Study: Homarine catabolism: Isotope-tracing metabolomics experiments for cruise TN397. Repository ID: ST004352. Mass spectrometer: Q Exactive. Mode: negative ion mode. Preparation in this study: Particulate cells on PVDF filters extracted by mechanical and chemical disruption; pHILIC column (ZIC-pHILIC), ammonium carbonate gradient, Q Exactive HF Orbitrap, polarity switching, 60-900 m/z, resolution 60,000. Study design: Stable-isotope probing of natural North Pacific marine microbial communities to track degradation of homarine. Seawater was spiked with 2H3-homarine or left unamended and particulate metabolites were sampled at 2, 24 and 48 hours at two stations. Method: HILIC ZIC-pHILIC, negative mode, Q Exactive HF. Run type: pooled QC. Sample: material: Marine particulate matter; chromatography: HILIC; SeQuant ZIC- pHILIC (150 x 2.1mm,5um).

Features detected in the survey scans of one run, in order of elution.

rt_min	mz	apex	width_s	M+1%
7.68	136.9475	8.9e4	15	-
7.68	202.0731	8.3e4	6	-
7.68	123.0190	6.5e4	4	-
7.68	138.0220	6.3e4	12	-
7.68	116.0342	5.7e4	9	-
7.70	80.9295	9.1e4	12	-
7.72	156.9969	1.2e5	15	-
7.72	117.0190	5.1e4	6	-
7.75	80.8773	3.0e5	9	-
7.75	91.0209	2.6e5	7	-
7.75	78.8807	2.3e5	10	-
7.75	63.9994	1.1e5	40	-
7.75	248.7661	9.0e4	11	-
7.76	61.0014	4.1e5	8	-
7.76	96.9837	1.4e5	51	-
7.76	218.8959	6.8e4	6	-
7.76	180.0522	6.4e4	16	-
7.78	80.9547	1.2e5	5	-
7.78	78.9549	1.0e5	26	-
7.78	184.8223	9.8e4	41	-
7.78	139.0504	7.5e4	6	-
7.78	162.8402	7.3e4	6	-
7.78	114.9352	7.0e4	14	-
7.79	182.8243	1.7e5	34	-
7.79	180.8264	1.0e5	33	-
7.79	158.8443	8.3e4	6	-
7.81	254.8820	6.2e5	21	-
7.81	152.9950	2.5e5	11	-
7.81	80.9534	2.0e5	11	-
7.81	208.1100	2.0e5	11	-
7.81	78.9540	1.7e5	13	-
7.81	212.2355	6.9e4	7	-
7.81	211.9118	6.9e4	10	-
7.81	249.1775	6.7e4	10	-
7.81	305.6796	6.5e4	25	-
7.81	255.8817	6.1e4	12	-
7.82	252.8841	5.4e5	15	-
7.82	115.0754	2.7e5	73	-
7.82	303.6812	1.3e5	46	-
7.82	215.0998	7.6e4	7	-
7.82	95.0278	6.6e4	6	-
7.85	176.9040	8.3e4	8	-
7.85	174.9060	8.1e4	12	-
7.85	292.0047	6.1e4	5	-
7.87	119.0604	1.3e5	20	-
7.87	94.9127	8.5e4	10	-
7.87	154.0865	7.8e4	19	-
7.87	80.9025	7.3e4	15	-
7.88	93.0334	3.2e5	141	-
7.88	98.0236	2.7e5	28	-
7.88	108.0192	2.6e5	7	-
7.88	76.0028	1.4e5	18	-
7.88	290.0071	1.1e5	42	-
7.88	156.0558	5.5e4	15	-
7.90	197.9953	1.2e5	19	-
7.90	140.0456	1.2e5	11	-
7.90	91.0389	7.2e4	16	-
7.90	84.0443	6.5e4	13	-
7.91	139.0156	1.7e5	20	-
7.91	61.0362	1.2e5	29	-
7.91	277.9222	1.0e5	15	-
7.91	117.0190	7.9e4	16	-
7.91	135.9699	5.2e4	12	-
7.93	89.0133	1.3e5	26	-
7.93	84.0272	1.1e5	15	-
7.93	138.0219	6.5e4	15	-
7.93	183.9509	5.2e4	5	-
7.94	122.0349	6.0e5	11	-
7.94	118.0400	5.9e5	4	-
7.94	124.0506	5.9e5	8	-
7.94	148.0508	5.7e5	7	-
7.94	66.0085	5.5e5	7	-
7.94	163.0618	5.5e5	4	-
7.94	130.0401	4.8e5	7	-
7.94	123.0553	4.7e5	21	-
7.94	171.0669	4.2e5	4	-
7.94	107.0240	4.1e5	7	-
7.94	147.0667	4.1e5	4	-
7.94	157.0512	4.1e5	7	-
7.94	150.0664	3.7e5	7	-
7.94	175.0619	3.7e5	4	-
7.94	135.0667	3.2e5	4	-
7.94	138.0663	3.2e5	8	-
7.94	177.0775	3.1e5	4	-
7.94	159.0668	3.0e5	25	-
7.94	108.0556	2.9e5	4	-
7.94	90.0086	2.9e5	28	-
7.94	162.0665	2.8e5	4	-
7.94	96.0556	2.6e5	18	-
7.94	146.0715	2.5e5	7	-
7.94	173.0825	2.2e5	4	-
7.94	125.0347	2.2e5	6	-
7.94	172.9573	2.1e5	5	-
7.94	161.0459	2.1e5	6	-
7.94	160.0621	2.0e5	8	-
7.94	137.0347	2.0e5	4	-
7.94	189.0776	1.7e5	9	-
7.94	160.0508	1.7e5	11	-
7.94	135.0554	1.6e5	4	-
7.94	139.0504	1.5e5	4	-
7.94	202.0730	1.5e5	6	-
7.94	104.0243	1.5e5	21	-
7.94	198.0781	1.5e5	9	-
7.94	161.0825	1.4e5	11	-
7.94	138.0300	1.4e5	7	-
7.94	152.0458	1.4e5	21	-
7.94	96.0080	1.3e5	13	-
7.94	164.0458	1.3e5	10	-
7.94	187.0619	1.3e5	5	-
7.94	135.0302	1.3e5	12	-
7.94	151.0617	1.2e5	15	-
7.94	174.0777	1.2e5	17	-
7.94	150.0300	1.2e5	11	-
7.94	173.0461	1.2e5	10	-
7.94	112.0394	1.2e5	8	-
7.94	137.0459	1.2e5	9	-
7.94	190.0729	1.2e5	20	-
7.94	185.0826	1.2e5	7	-
7.94	158.0463	1.2e5	9	-
7.94	127.0503	1.1e5	13	-
7.94	216.0888	1.0e5	10	-
7.94	95.0603	1.0e5	16	-
7.94	165.0774	1.0e5	16	-
7.94	112.0505	9.9e4	8	-
7.94	85.0396	9.9e4	18	-
7.94	184.0621	9.8e4	18	-
7.94	213.0887	9.8e4	6	-
7.94	123.0190	9.6e4	16	-
7.94	110.0236	9.2e4	15	-
7.94	225.0890	9.2e4	9	-
7.94	123.0666	8.6e4	24	-
7.94	164.0822	7.4e4	18	-
7.94	101.0345	6.8e4	35	-
7.94	108.0444	6.8e4	12	-
7.94	142.0401	6.3e4	9	-
7.94	154.0613	6.1e4	7	-
7.94	188.0931	5.4e4	15	-
7.94	93.0447	4.8e4	16	-
7.96	74.9926	1.2e5	26	-
7.96	100.0393	1.2e5	22	-
7.96	73.0157	8.3e4	19	-
7.96	173.0924	7.9e4	30	-
7.97	91.0210	2.6e5	50	-
7.97	195.9974	1.3e5	15	-
7.97	115.0390	8.6e4	14	-
7.97	129.0911	7.8e4	42	-
7.99	102.0549	2.6e5	74	-
7.99	88.0392	6.3e4	13	-
7.99	191.0932	6.0e4	11	-
8.00	76.9868	4.7e5	4	-
8.00	93.0082	2.8e5	30	-
8.00	80.8774	1.4e5	7	-
8.02	138.0187	1.0e5	69	-
8.02	77.9684	9.3e4	37	-
8.02	94.9308	8.1e4	8	-
8.02	82.9598	7.8e4	24	-
8.02	114.9352	6.9e4	21	-
8.02	68.0242	6.6e4	9	-
8.02	215.0094	5.1e4	15	-
8.03	211.9126	7.2e4	5	-
8.03	249.1826	6.5e4	5	-
8.03	129.0295	5.7e4	27	-
8.03	212.2391	5.0e4	5	-
8.05	248.7670	9.0e4	9	-
8.05	117.0740	4.9e4	8	-
8.08	214.0805	1.1e5	17	-
8.09	122.0349	2.3e5	9	-
8.11	267.0738	3.3e5	25	-
8.13	255.8819	4.9e4	18	-
8.14	61.0019	3.3e5	8	-
8.14	99.0189	2.6e5	40	-
8.14	266.0896	1.3e5	12	-
8.14	185.0827	6.3e4	12	-
8.16	290.0071	6.8e4	17	-
8.19	292.0048	5.8e4	15	-
8.22	92.0324	5.9e4	10	-
8.22	179.0568	5.1e4	7	-
8.22	112.0394	5.1e4	23	-
8.23	61.0272	9.7e4	14	-
8.23	332.8595	6.2e4	21	-
8.23	218.8959	5.3e4	11	-
8.25	252.8841	4.7e5	18	-
8.25	174.9061	1.0e5	21	-
8.26	254.8820	5.0e5	19	-
8.26	176.9041	1.4e5	19	-
8.26	135.9700	7.9e4	17	-
8.26	61.0368	6.8e4	31	-
8.28	200.0938	5.3e4	19	-
8.31	253.8835	5.4e4	15	-
8.33	61.0040	5.3e4	6	-
8.34	117.0188	6.2e4	6	-
8.36	138.8744	7.3e4	39	-
8.37	61.0012	3.1e5	7	-
8.41	146.0451	6.5e4	20	-
8.41	80.0242	6.2e4	30	-
8.45	134.8937	2.4e5	87	-
8.45	89.0232	1.2e5	38	-
8.45	107.0370	6.4e4	29	-
8.45	214.0805	6.0e4	12	-
8.47	95.9790	5.2e5	56	-
8.47	151.0253	4.8e5	18	-
8.47	167.8360	6.5e4	29	-
8.47	182.9295	6.2e4	25	-
8.47	96.9208	5.5e4	16	-
8.48	136.8765	6.7e4	41	-
8.50	170.9962	8.3e4	28	-
8.51	136.0394	5.1e4	12	-
8.53	128.0344	1.5e5	7	-
8.53	155.9103	1.4e5	29	-
8.53	169.8333	9.1e4	23	-
8.55	132.9534	1.4e5	28	-
8.58	95.0240	3.1e5	20	-
8.58	173.0825	1.6e5	4	-
8.58	167.0125	1.4e5	42	-
8.58	108.0556	1.3e5	7	-
8.58	164.0459	8.1e4	5	-
8.58	110.0236	6.4e4	20	-
8.58	154.0614	4.8e4	12	-
8.59	130.9563	3.5e5	84	-
8.61	244.0827	5.1e5	23	11
8.61	210.9313	3.9e5	42	-
8.61	209.9338	1.0e5	44	-
8.61	312.9087	8.1e4	32	-
8.62	76.9868	1.9e5	8	-
8.62	330.9193	1.6e5	20	-
8.62	61.0270	6.5e4	10	-
8.65	61.0167	5.9e5	9	-
8.65	157.9074	1.2e5	26	-
8.67	72.0079	5.8e4	26	-
8.67	119.0604	5.0e4	30	-
8.70	122.0348	3.6e5	4	-
8.70	90.0086	2.1e5	14	-
8.70	135.0666	2.1e5	6	-
8.70	123.0553	1.8e5	33	-
8.70	177.0775	1.4e5	7	-
8.70	160.0620	1.4e5	5	-
8.70	119.0240	1.4e5	6	-
8.70	161.0460	1.3e5	7	-
8.70	200.0936	1.1e5	11	-
8.70	187.0619	9.5e4	7	-
8.70	114.0186	9.2e4	42	-
8.70	205.0733	5.8e4	9	-
8.70	183.0669	5.7e4	16	-
8.70	204.0885	5.6e4	11	-
8.70	178.0724	5.1e4	7	-
8.72	121.0509	6.3e5	7	-
8.72	145.0511	5.6e5	10	-
8.72	66.0085	2.7e5	9	-
8.72	108.0556	1.6e5	6	-
8.72	179.0568	1.5e5	5	-
8.72	172.0276	1.2e5	8	-
8.72	202.0729	1.1e5	7	-
8.72	133.0397	9.9e4	8	-
8.72	190.0729	8.4e4	8	-
8.72	137.0459	7.8e4	8	-
8.72	117.0190	6.9e4	14	-
8.72	191.0931	6.9e4	6	-
8.72	94.0400	6.7e4	6	-
8.72	148.0620	6.1e4	21	-
8.72	100.0029	5.7e4	59	-
8.72	186.0434	5.6e4	26	-
8.72	178.0615	5.5e4	5	-
8.72	174.0246	5.3e4	5	-
8.72	126.0299	5.3e4	28	-
8.73	180.0521	3.1e5	15	10
8.75	154.0171	2.0e5	37	-
8.75	183.9510	4.9e4	58	-
8.76	136.8907	9.0e4	60	-
8.76	256.0595	7.3e4	16	-
8.76	158.0463	5.7e4	7	-
8.76	61.0268	5.3e4	7	-
8.76	96.9204	5.3e4	16	-
8.78	332.9161	6.4e4	21	-
8.79	278.0551	6.3e4	15	-
8.82	61.0165	5.1e5	6	-
8.84	248.7668	5.9e4	7	-
8.84	155.0107	5.4e4	13	-
8.86	61.0173	5.5e5	6	-
8.87	61.0010	2.9e5	8	-
8.87	189.0777	1.4e5	6	-
8.87	99.0188	1.4e5	19	-
8.87	101.0233	7.0e4	24	-
8.87	210.0782	6.3e4	16	-
8.87	213.0892	4.9e4	6	-
8.89	91.0290	5.6e5	35	-
8.89	131.0353	3.6e5	6	-
8.89	136.0507	3.2e5	14	-
8.89	118.0400	3.1e5	6	-
8.89	122.0349	3.1e5	9	-
8.89	171.0669	2.7e5	6	-
8.89	175.0616	2.0e5	7	-
8.89	198.0780	1.3e5	6	-
8.89	162.0665	1.3e5	10	-
8.89	135.0666	1.3e5	6	-
8.89	172.0622	1.2e5	6	-
8.89	146.0714	1.2e5	18	-
8.89	178.0615	8.1e4	5	-
8.89	225.0891	7.3e4	5	-
8.89	164.0458	7.0e4	7	-
8.89	158.0465	6.9e4	4	-
8.89	123.0189	6.9e4	19	-
8.89	152.0457	6.7e4	18	-
8.89	201.0778	6.1e4	9	-
8.89	61.0271	5.8e4	31	-
8.89	110.0430	5.4e4	13	-
8.89	158.0715	5.3e4	24	-
8.89	94.0035	5.2e4	21	-
8.89	174.0666	5.0e4	17	-
8.90	179.0568	1.2e5	5	-
8.90	173.0825	1.1e5	6	-
8.90	190.0729	9.1e4	5	-
8.90	151.0617	8.9e4	6	-
8.90	216.0890	7.2e4	5	-
8.90	184.0622	6.8e4	18	-
8.90	139.0504	6.8e4	6	-
8.90	135.0554	6.7e4	10	-
8.90	193.0726	6.1e4	14	-
8.90	150.0300	5.1e4	34	-
8.90	115.0291	4.9e4	7	-
8.90	151.0505	4.9e4	14	-
8.93	132.8669	7.0e4	107	-
8.93	196.0741	5.4e4	12	-
8.95	96.9209	6.7e4	24	-
8.96	61.0167	4.2e5	6	-
8.96	270.1116	1.3e5	15	-
8.98	288.9091	5.4e4	47	-
8.99	92.9269	5.0e5	48	-
8.99	133.0145	9.1e4	9	-
9.01	248.0536	2.9e5	144	-
9.01	186.0182	2.1e5	11	-
9.01	89.9685	9.0e4	7	-
9.01	188.0153	7.2e4	10	-
9.02	142.9719	1.2e5	13	-
9.02	286.9121	1.1e5	50	-
9.04	162.0955	9.0e4	25	-
9.08	196.0645	2.0e5	105	-
9.08	232.9245	6.6e4	28	-
9.08	256.2362	5.1e4	8	-
9.10	61.0165	4.8e5	5	-
9.10	94.9239	3.6e5	89	-
9.10	96.9182	5.0e4	8	-
9.15	61.9982	5.3e4	25	-
9.16	146.0714	9.9e4	12	-
9.16	179.0570	6.5e4	5	-
9.16	135.0554	4.9e4	36	-
9.18	109.0396	5.7e5	16	6
9.18	122.0349	2.6e5	11	-
9.18	99.0188	1.4e5	20	-
9.18	200.0937	6.0e4	6	-
9.18	117.0192	5.8e4	10	-
9.18	166.0616	5.1e4	6	-
9.19	61.0173	2.8e5	4	-
9.19	289.0699	1.3e5	13	-
9.27	92.9269	5.1e5	18	-
9.30	259.1301	5.2e4	16	-
9.33	109.0396	6.0e5	7	-
9.33	146.0351	6.0e4	8	-
9.33	96.9208	5.9e4	15	-
9.35	105.0447	1.9e5	18	-
9.35	80.0242	8.9e4	14	-
9.35	188.0928	6.0e4	23	-
9.41	142.9720	3.3e5	19	-
9.46	80.9157	4.3e5	39	-
9.47	109.0396	4.0e5	16	-
9.52	152.9950	2.3e5	12	-
9.52	99.0188	8.6e4	12	-
9.52	99.9690	7.1e4	102	-
9.56	257.9392	1.3e5	79	-
9.58	114.0550	1.3e5	10	-
9.59	92.9269	5.0e5	10	-
9.63	61.0166	2.2e5	9	-
9.63	180.0659	5.0e4	22	-
9.66	74.9390	3.5e5	30	-
9.66	128.8911	3.3e5	60	-
9.69	282.0845	7.2e4	14	-
9.70	318.0612	7.3e4	12	-
9.70	187.0971	6.3e4	10	-
9.72	96.9209	6.6e4	20	-
9.77	244.0826	5.5e5	13	14
9.77	99.0188	9.7e4	12	-
9.80	87.0440	1.0e5	18	-
9.81	61.0011	1.3e5	9	-
9.83	74.9390	4.2e5	9	-
9.83	135.9441	8.3e4	26	-
9.86	61.0174	1.5e5	7	-
9.94	450.1399	1.5e5	15	-
9.94	414.1632	7.6e4	15	-
9.94	96.9208	6.5e4	23	-
9.95	109.0396	3.7e5	8	-
9.95	61.0167	2.6e5	7	-
9.95	105.0182	7.9e4	16	-
9.97	99.0188	9.5e4	16	-
10.00	162.0955	3.1e5	13	-
10.00	66.0085	1.5e5	8	-
10.00	61.0010	1.1e5	15	-
10.01	109.0396	3.6e5	37	8
10.01	122.0349	1.9e5	38	-
10.03	155.0106	9.2e4	13	-
10.04	89.9685	4.7e5	38	-
10.04	141.0660	9.5e4	12	-
